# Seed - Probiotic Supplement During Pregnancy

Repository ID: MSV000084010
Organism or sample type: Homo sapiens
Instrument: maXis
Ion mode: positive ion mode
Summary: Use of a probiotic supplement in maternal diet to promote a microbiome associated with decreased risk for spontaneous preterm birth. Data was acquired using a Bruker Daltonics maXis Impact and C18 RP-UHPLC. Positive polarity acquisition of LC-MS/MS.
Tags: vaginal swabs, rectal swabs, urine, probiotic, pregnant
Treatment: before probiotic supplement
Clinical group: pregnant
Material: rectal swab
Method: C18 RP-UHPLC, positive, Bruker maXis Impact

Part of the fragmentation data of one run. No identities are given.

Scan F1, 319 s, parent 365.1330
mz[133.1008]=21 mz[243.0951]=17 mz[321.2541]=18 mz[347.3022]=97 mz[348.2993]=22 mz[362.2989]=17 mz[363.2165]=17 mz[363.3016]=51 mz[365.1357]=100

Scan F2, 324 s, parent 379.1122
mz[105.0320]=3 mz[133.0985]=4 mz[149.0585]=8 mz[150.1243]=4 mz[247.1339]=4 mz[264.1884]=5 mz[277.2200]=3 mz[309.2012]=3 mz[363.1228]=5 mz[364.2716]=3
mz[377.2239]=8 mz[377.3184]=8 mz[379.1117]=100

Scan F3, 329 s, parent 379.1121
mz[83.0843]=31 mz[84.0779]=31 mz[95.0857]=41 mz[133.1015]=29 mz[283.2408]=28 mz[361.3156]=97 mz[362.2696]=31 mz[376.3193]=55 mz[377.2332]=36 mz[377.3142]=100
mz[379.1119]=80

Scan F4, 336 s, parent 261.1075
mz[107.0734]=37 mz[121.0267]=37 mz[131.0843]=50 mz[148.0706]=46 mz[162.0904]=100 mz[176.1052]=77 mz[261.1109]=82

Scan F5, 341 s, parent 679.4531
mz[335.2176]=2 mz[337.0975]=6 mz[337.2331]=1 mz[339.2492]=1 mz[341.1917]=1 mz[361.2301]=1 mz[363.1150]=2 mz[363.2159]=1 mz[365.1328]=8 mz[365.1935]=2
mz[366.1310]=2 mz[366.2640]=1 mz[367.1497]=1 mz[369.1751]=1 mz[381.1261]=3 mz[415.2766]=3 mz[416.2836]=2 mz[676.3989]=1 mz[676.4832]=1 mz[677.4363]=9
mz[677.9053]=1 mz[679.4545]=100

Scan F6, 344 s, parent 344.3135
mz[77.0378]=6 mz[81.0338]=7 mz[95.0842]=3 mz[105.0319]=100 mz[106.0362]=10 mz[149.0577]=86 mz[150.0600]=6 mz[163.0722]=5 mz[176.9972]=8 mz[182.9724]=10
mz[194.9730]=14 mz[196.9487]=5 mz[200.9832]=3 mz[204.9671]=12 mz[208.9511]=4 mz[212.9816]=10 mz[220.9866]=21 mz[238.9982]=14 mz[265.0133]=22 mz[266.0190]=3
mz[267.0129]=4 mz[283.0235]=12

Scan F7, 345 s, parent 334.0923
mz[105.0321]=62 mz[106.0354]=5 mz[149.0579]=100 mz[150.0611]=9 mz[160.9888]=37 mz[161.9924]=3 mz[178.9995]=23 mz[197.0099]=11 mz[215.0209]=4 mz[249.0406]=4

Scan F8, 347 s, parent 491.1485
mz[105.0321]=57 mz[106.0354]=4 mz[149.0579]=90 mz[150.0613]=10 mz[160.9893]=20 mz[178.9995]=11 mz[197.0098]=7 mz[249.0412]=12 mz[267.0514]=10 mz[273.0746]=3
mz[285.0620]=3 mz[327.0500]=4 mz[334.0926]=100 mz[335.0953]=11 mz[345.0617]=3 mz[353.0672]=3 mz[371.0767]=23 mz[372.0800]=5 mz[389.0872]=6 mz[475.1020]=58
mz[476.1049]=16

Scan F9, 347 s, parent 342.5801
mz[77.0377]=6 mz[105.0325]=100 mz[106.0357]=6 mz[136.9663]=3 mz[149.0577]=77 mz[150.0612]=8 mz[163.0743]=7 mz[176.9972]=9 mz[182.9699]=6 mz[194.9714]=14
mz[196.9508]=4 mz[204.9667]=9 mz[208.9532]=5 mz[212.9825]=9 mz[220.9879]=17 mz[238.9967]=11 mz[265.0113]=20 mz[266.0150]=4 mz[283.0220]=8 mz[340.2532]=5

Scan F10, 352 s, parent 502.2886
mz[99.0427]=4 mz[105.0322]=12 mz[149.0577]=100 mz[150.0617]=9 mz[193.0822]=7 mz[337.1279]=4 mz[361.2701]=4

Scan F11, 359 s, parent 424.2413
mz[79.0541]=6 mz[83.0463]=5 mz[93.0683]=5 mz[95.0834]=7 mz[97.0990]=7 mz[119.0825]=5 mz[121.0992]=7 mz[135.1156]=6 mz[140.0086]=7 mz[149.1327]=5
mz[163.0724]=10 mz[221.1585]=5 mz[264.2650]=12 mz[265.2488]=100 mz[266.2493]=26 mz[282.2712]=6 mz[357.1428]=12 mz[359.2273]=6 mz[421.2755]=6 mz[421.3336]=5
mz[422.3312]=7

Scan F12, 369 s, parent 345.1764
mz[105.0314]=9 mz[107.0827]=2 mz[158.9765]=2 mz[163.0724]=7 mz[164.0771]=2 mz[215.0405]=11 mz[233.0527]=16 mz[289.1142]=46 mz[290.1157]=6 mz[345.1753]=100

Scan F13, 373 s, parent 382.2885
mz[107.0824]=4 mz[133.0628]=43 mz[134.0705]=2 mz[159.1161]=3 mz[321.1693]=5 mz[335.1852]=3 mz[339.1781]=6 mz[345.1993]=3 mz[382.2878]=100

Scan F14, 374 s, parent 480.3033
mz[95.0853]=5 mz[97.0989]=3 mz[98.9829]=4 mz[155.0095]=6 mz[265.2509]=4 mz[308.2914]=13 mz[309.2933]=7 mz[339.2843]=100 mz[340.2895]=30 mz[341.2925]=4
mz[460.2995]=6 mz[461.3021]=4 mz[477.3115]=3 mz[478.3127]=30

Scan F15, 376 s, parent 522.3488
mz[86.0952]=3 mz[104.1053]=23 mz[124.9980]=5 mz[184.0708]=100 mz[185.0742]=6 mz[339.2846]=6 mz[504.3376]=6 mz[522.3485]=20

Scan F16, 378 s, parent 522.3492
mz[86.0951]=5 mz[104.1054]=25 mz[124.9979]=6 mz[184.0708]=100 mz[185.0740]=6 mz[339.2859]=6 mz[504.3399]=5 mz[522.3499]=16

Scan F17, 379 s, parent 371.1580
mz[105.0296]=4 mz[107.0840]=4 mz[121.0973]=5 mz[327.2059]=5 mz[371.1574]=100

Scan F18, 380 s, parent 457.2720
mz[136.9199]=7 mz[154.9300]=2 mz[172.9391]=1 mz[313.1605]=2 mz[333.1378]=5 mz[334.1363]=1 mz[351.1453]=3 mz[352.1503]=1 mz[369.1570]=2 mz[371.1533]=1
mz[387.1585]=1 mz[416.3524]=1 mz[454.1882]=4 mz[454.8350]=1 mz[455.1878]=2 mz[457.2711]=100

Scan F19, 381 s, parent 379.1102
mz[105.0312]=69 mz[142.9370]=19 mz[163.0732]=100 mz[164.0748]=9 mz[319.1854]=11 mz[337.2012]=12 mz[339.1514]=18 mz[377.2692]=10

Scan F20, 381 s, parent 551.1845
mz[105.0309]=12 mz[106.0483]=15 mz[149.0574]=100 mz[150.0606]=11 mz[163.0722]=5 mz[184.0712]=22 mz[193.0835]=9 mz[233.0709]=5 mz[239.0893]=3 mz[333.0901]=17
mz[334.0958]=3 mz[367.2753]=3 mz[388.3026]=6 mz[431.1638]=3 mz[547.3693]=6 mz[548.3750]=70 mz[549.3789]=23

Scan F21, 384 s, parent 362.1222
mz[105.0316]=100 mz[106.0347]=7 mz[160.9887]=31 mz[163.0724]=62 mz[164.0765]=6 mz[178.9982]=19 mz[197.0089]=9 mz[243.0947]=9

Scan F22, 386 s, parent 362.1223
mz[77.0376]=3 mz[105.0317]=100 mz[106.0353]=8 mz[160.9886]=34 mz[163.0729]=56 mz[164.0761]=5 mz[178.9988]=19 mz[197.0091]=10 mz[215.0191]=3 mz[243.0951]=12

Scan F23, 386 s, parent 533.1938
mz[105.0317]=86 mz[106.0347]=8 mz[149.0573]=8 mz[160.9883]=16 mz[163.0728]=100 mz[164.0758]=11 mz[178.9994]=10 mz[197.0088]=5 mz[240.0876]=5 mz[295.0815]=4
mz[301.1049]=22 mz[362.1221]=42 mz[363.1246]=7 mz[381.0958]=37 mz[382.1004]=8 mz[399.1064]=28 mz[400.1095]=6 mz[503.1315]=83 mz[504.1347]=24 mz[505.1358]=5
mz[521.1417]=10 mz[522.1446]=3

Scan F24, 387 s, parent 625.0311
mz[477.9847]=5 mz[540.0010]=12 mz[558.0129]=4 mz[622.0237]=100 mz[622.6865]=4 mz[623.0264]=22 mz[625.0277]=36

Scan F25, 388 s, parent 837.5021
mz[89.0590]=2 mz[102.0677]=1 mz[121.0655]=1 mz[133.0854]=3 mz[144.0757]=1 mz[146.0935]=1 mz[155.0981]=1 mz[165.0901]=1 mz[177.1121]=2 mz[221.1379]=1
mz[247.2057]=1 mz[291.2313]=2 mz[365.1349]=1 mz[834.4930]=3 mz[834.9924]=4 mz[835.4965]=2 mz[837.4990]=100

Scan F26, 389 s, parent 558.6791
mz[89.0595]=69 mz[95.0849]=27 mz[102.0669]=30 mz[109.1004]=22 mz[121.0641]=58 mz[124.0801]=24 mz[133.0854]=90 mz[147.0796]=18 mz[165.0912]=24 mz[177.1116]=53
mz[247.2041]=28 mz[291.2295]=25 mz[307.2629]=21 mz[405.3719]=22 mz[407.2044]=41 mz[419.3868]=21 mz[451.2294]=56 mz[463.3772]=17 mz[495.2559]=33 mz[543.4756]=32
mz[556.3488]=100 mz[556.8515]=79

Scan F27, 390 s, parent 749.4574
mz[89.0601]=2 mz[102.0680]=1 mz[121.0653]=1 mz[124.0810]=1 mz[133.0867]=4 mz[146.0942]=1 mz[155.0992]=1 mz[165.0919]=1 mz[177.1131]=2 mz[247.2077]=2
mz[291.2331]=2 mz[746.4437]=2 mz[746.9485]=2 mz[747.4507]=1 mz[749.4531]=100

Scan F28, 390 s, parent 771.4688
mz[89.0601]=2 mz[124.0815]=1 mz[133.0864]=3 mz[165.0918]=1 mz[177.1130]=1 mz[247.2075]=1 mz[291.2340]=1 mz[768.4579]=2 mz[768.9582]=2 mz[769.4660]=1
mz[771.4663]=100

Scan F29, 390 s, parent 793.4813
mz[89.0601]=1 mz[124.0811]=1 mz[133.0862]=2 mz[177.1132]=1 mz[247.2071]=1 mz[291.2324]=1 mz[727.4391]=1 mz[790.4690]=2 mz[790.9745]=1 mz[791.4781]=1
mz[793.4797]=100

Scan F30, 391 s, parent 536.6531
mz[89.0603]=9 mz[102.0672]=4 mz[121.0659]=5 mz[133.0869]=9 mz[138.0336]=2 mz[144.0800]=2 mz[147.0803]=3 mz[177.1140]=4 mz[199.0972]=2 mz[233.0715]=3
mz[247.2046]=4 mz[363.1808]=2 mz[375.2014]=2 mz[407.2078]=3 mz[451.2326]=4 mz[463.2602]=3 mz[495.2602]=3 mz[534.3414]=50 mz[534.6436]=32 mz[534.8430]=36
mz[534.9777]=21 mz[536.6487]=100
